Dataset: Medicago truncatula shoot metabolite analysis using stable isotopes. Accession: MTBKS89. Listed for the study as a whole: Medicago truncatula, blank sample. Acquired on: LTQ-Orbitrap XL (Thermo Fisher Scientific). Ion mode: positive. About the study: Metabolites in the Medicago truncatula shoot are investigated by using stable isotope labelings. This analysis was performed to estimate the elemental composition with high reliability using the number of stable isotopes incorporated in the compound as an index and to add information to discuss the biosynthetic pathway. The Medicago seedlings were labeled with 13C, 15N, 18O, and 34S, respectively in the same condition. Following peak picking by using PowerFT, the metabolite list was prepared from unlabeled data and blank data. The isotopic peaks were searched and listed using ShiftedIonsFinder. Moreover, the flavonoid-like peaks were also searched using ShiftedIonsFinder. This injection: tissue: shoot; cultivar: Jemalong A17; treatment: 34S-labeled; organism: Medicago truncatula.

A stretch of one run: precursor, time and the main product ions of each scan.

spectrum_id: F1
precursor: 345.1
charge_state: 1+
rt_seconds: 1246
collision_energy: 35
mz_values: [140.1, 204.1, 206.1, 301.2, 313.2, 327.2]
intensity_values: [10, 5, 100, 9, 13, 4]

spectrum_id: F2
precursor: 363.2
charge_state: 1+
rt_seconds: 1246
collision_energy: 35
mz_values: [331.1, 345.2, 346.5, 353.6, 354.2]
intensity_values: [20, 100, 4, 8, 6]

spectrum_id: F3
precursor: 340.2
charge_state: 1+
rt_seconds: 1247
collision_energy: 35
mz_values: [105.1, 127.1, 231.1, 248.3, 249.1, 287.0, 304.9, 316.1, 322.2]
intensity_values: [4, 4, 33, 3, 13, 19, 100, 3, 4]

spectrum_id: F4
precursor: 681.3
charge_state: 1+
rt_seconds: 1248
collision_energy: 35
mz_values: [259.2, 301.2, 319.2, 337.1, 631.1, 645.2, 646.2, 649.2, 663.3, 664.3]
intensity_values: [2, 9, 15, 16, 11, 57, 2, 2, 100, 2]

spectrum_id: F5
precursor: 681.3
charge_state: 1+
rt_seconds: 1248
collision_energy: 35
mz_values: [259.2, 301.2, 319.2, 320.2, 337.2, 338.1, 345.1, 631.1, 632.2, 645.3, 646.4, 649.3, 663.3, 664.3]
intensity_values: [4, 17, 23, 3, 28, 3, 3, 14, 3, 59, 12, 9, 100, 25]

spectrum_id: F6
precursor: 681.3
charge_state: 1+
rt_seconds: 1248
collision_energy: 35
mz_values: [301.2, 302.2, 319.2, 320.2, 321.3, 337.1, 338.2, 339.2, 633.1, 646.5, 647.2, 651.3, 664.7, 665.3]
intensity_values: [10, 9, 13, 12, 6, 12, 11, 10, 15, 17, 63, 11, 37, 100]

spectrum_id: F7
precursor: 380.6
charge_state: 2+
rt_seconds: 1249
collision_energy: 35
mz_values: [351.1, 360.2, 362.3, 363.0, 368.8, 371.0]
intensity_values: [9, 100, 2, 5, 69, 2]

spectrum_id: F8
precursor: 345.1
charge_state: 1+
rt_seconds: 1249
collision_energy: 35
mz_values: [140.1, 204.1, 206.1, 301.3, 313.2, 327.2, 336.1]
intensity_values: [9, 5, 100, 12, 13, 7, 2]

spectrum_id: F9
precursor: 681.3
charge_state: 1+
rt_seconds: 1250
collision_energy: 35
mz_values: [259.2, 301.2, 319.2, 337.2, 345.2, 631.1, 645.2, 649.3, 663.3, 664.3]
intensity_values: [3, 11, 16, 18, 2, 12, 57, 2, 100, 4]

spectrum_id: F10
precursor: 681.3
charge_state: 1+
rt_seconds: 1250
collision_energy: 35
mz_values: [259.2, 301.2, 319.2, 320.3, 337.2, 338.3, 345.2, 631.1, 645.2, 646.3, 649.2, 663.2, 664.3]
intensity_values: [3, 14, 21, 2, 23, 2, 4, 13, 57, 7, 7, 100, 14]

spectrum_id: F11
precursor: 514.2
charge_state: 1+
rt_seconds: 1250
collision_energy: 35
mz_values: [482.1, 496.3]
intensity_values: [100, 4]

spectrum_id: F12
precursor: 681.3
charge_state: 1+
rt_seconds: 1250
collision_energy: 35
mz_values: [301.2, 319.2, 320.3, 321.2, 337.0, 338.1, 339.1, 512.1, 633.2, 646.7, 647.4, 651.5, 664.6, 665.3]
intensity_values: [9, 9, 12, 8, 8, 10, 6, 9, 19, 12, 44, 14, 21, 100]

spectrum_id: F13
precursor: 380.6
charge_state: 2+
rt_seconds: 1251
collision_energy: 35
mz_values: [351.2, 360.1, 362.3, 363.3, 369.0, 380.5]
intensity_values: [8, 100, 5, 5, 62, 3]

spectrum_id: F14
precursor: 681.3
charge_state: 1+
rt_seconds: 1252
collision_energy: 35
mz_values: [259.3, 301.2, 319.2, 337.2, 345.1, 631.0, 645.2, 646.2, 649.3, 663.2, 664.2]
intensity_values: [3, 10, 15, 18, 2, 12, 53, 3, 3, 100, 6]

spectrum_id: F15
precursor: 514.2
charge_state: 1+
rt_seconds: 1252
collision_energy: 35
mz_values: [482.2, 496.3]
intensity_values: [100, 5]

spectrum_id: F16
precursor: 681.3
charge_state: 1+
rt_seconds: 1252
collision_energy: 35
mz_values: [301.1, 302.2, 319.2, 320.2, 337.2, 338.1, 525.3, 632.1, 645.7, 646.4, 650.2, 663.6, 664.3, 665.6]
intensity_values: [8, 11, 18, 12, 11, 14, 4, 16, 13, 59, 9, 21, 100, 5]

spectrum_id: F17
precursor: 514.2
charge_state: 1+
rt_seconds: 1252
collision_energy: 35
mz_values: [353.2, 482.3, 483.2, 496.3, 497.3]
intensity_values: [2, 100, 29, 4, 2]

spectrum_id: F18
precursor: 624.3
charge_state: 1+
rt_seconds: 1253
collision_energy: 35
mz_values: [209.2, 341.3, 345.2, 355.2, 356.2, 439.3, 456.9, 462.2, 475.0, 580.4, 592.2, 604.8, 606.2, 607.8]
intensity_values: [100, 14, 16, 17, 18, 18, 35, 10, 48, 10, 12, 9, 58, 13]

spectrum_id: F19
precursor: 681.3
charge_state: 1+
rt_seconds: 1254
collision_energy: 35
mz_values: [259.2, 301.3, 319.2, 337.2, 345.0, 524.3, 631.2, 645.2, 646.2, 649.3, 663.2, 664.3]
intensity_values: [3, 11, 17, 22, 3, 4, 13, 62, 3, 4, 100, 4]

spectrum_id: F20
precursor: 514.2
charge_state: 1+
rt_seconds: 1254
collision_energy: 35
mz_values: [469.3, 482.2, 496.2]
intensity_values: [3, 100, 5]

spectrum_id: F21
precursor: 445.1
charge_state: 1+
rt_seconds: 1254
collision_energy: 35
mz_values: [145.0, 177.1, 268.5, 269.1, 335.2, 353.2, 399.2, 400.4, 401.4, 409.4, 413.3, 426.4, 427.1, 428.3]
intensity_values: [7, 82, 7, 54, 17, 100, 3, 3, 11, 4, 2, 21, 65, 2]

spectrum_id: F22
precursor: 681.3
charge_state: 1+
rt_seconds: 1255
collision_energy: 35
mz_values: [301.3, 302.3, 319.2, 320.2, 337.2, 338.2, 346.1, 525.3, 632.2, 645.5, 646.2, 650.4, 663.5, 664.3]
intensity_values: [11, 9, 19, 16, 20, 16, 3, 4, 14, 10, 62, 14, 20, 100]

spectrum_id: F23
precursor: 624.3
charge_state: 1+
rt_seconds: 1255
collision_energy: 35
mz_values: [209.3, 227.1, 345.2, 355.3, 356.3, 439.2, 457.1, 475.0, 580.6, 588.2, 592.3, 606.2, 607.4, 614.6]
intensity_values: [100, 16, 17, 14, 28, 15, 27, 56, 17, 20, 28, 88, 12, 16]

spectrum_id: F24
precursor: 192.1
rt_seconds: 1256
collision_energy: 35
mz_values: [146.0, 174.1, 175.1]
intensity_values: [6, 100, 4]

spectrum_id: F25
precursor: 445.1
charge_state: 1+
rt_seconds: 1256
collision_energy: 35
mz_values: [145.2, 177.1, 268.9, 283.2, 335.1, 353.2, 364.2, 399.3, 401.3, 409.2, 413.1, 427.0, 428.3, 436.1]
intensity_values: [5, 92, 60, 3, 21, 95, 3, 5, 17, 5, 3, 100, 6, 3]

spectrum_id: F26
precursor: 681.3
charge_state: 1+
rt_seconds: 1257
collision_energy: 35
mz_values: [259.2, 301.2, 313.2, 319.2, 337.1, 345.3, 524.3, 630.6, 631.3, 645.2, 648.5, 649.2, 662.6, 663.3]
intensity_values: [5, 18, 3, 27, 28, 3, 12, 3, 15, 72, 3, 12, 14, 100]

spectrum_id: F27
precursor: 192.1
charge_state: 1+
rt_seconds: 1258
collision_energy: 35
mz_values: [146.0, 174.0, 175.0]
intensity_values: [7, 100, 5]

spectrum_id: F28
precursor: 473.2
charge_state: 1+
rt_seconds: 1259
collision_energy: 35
mz_values: [137.0, 206.5, 207.1, 225.3, 249.1, 427.3, 428.3, 429.2, 431.2, 436.9, 454.2, 455.0, 456.2, 457.2]
intensity_values: [13, 9, 53, 20, 10, 7, 5, 29, 7, 8, 17, 100, 5, 7]

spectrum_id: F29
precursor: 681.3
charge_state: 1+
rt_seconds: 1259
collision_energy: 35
mz_values: [259.1, 301.2, 313.1, 319.2, 337.1, 345.0, 524.2, 630.5, 631.1, 645.2, 648.5, 649.4, 662.5, 663.2]
intensity_values: [6, 21, 4, 33, 36, 4, 10, 4, 20, 100, 5, 10, 13, 92]

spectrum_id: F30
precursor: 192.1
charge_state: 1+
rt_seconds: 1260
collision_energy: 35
mz_values: [146.0, 174.0, 175.0]
intensity_values: [6, 100, 5]
